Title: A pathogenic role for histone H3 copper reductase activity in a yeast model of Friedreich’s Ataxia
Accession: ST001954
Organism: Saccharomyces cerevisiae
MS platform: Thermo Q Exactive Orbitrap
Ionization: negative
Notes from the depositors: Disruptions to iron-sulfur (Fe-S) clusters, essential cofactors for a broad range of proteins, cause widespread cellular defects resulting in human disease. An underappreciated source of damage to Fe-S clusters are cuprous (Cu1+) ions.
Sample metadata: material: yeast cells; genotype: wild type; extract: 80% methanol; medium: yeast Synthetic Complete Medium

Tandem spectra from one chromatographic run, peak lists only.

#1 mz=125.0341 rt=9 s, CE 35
m/z, Relative intensity
125.034, 100

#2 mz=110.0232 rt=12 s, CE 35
m/z, Relative intensity
74.991, 68
78.989, 64
79.956, 100
80.013, 68

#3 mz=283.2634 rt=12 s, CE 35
m/z, Relative intensity
166.053, 1
283.263, 100

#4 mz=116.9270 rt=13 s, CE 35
m/z, Relative intensity
53.951, 1
60.992, 4
72.968, 1
73.028, 12
99.007, 1
99.924, 16
100.924, 1
116.927, 100

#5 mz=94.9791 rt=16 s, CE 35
m/z, Relative intensity
76.969, 62
77.968, 1
94.979, 100

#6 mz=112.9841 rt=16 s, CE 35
m/z, Relative intensity
59.012, 8
68.994, 20
71.012, 100
71.049, 7
73.039, 6
97.028, 7

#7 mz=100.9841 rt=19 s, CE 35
m/z, Relative intensity
56.994, 100
60.992, 61
61.987, 10
73.028, 3
99.041, 5

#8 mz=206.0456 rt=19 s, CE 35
m/z, Relative intensity
79.956, 8
165.997, 1
166.024, 1
166.053, 100

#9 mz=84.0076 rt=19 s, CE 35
m/z, Relative intensity
51.778, 97
57.172, 100

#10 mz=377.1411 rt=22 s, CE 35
m/z, Relative intensity
79.956, 4
166.023, 1
166.053, 100
166.112, 1

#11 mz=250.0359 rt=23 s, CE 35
m/z, Relative intensity
79.956, 3
166.053, 100
166.082, 1
206.046, 1
235.098, 1

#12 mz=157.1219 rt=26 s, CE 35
m/z, Relative intensity
90.970, 8
107.963, 3
113.059, 33
113.096, 3
116.927, 3
157.122, 100
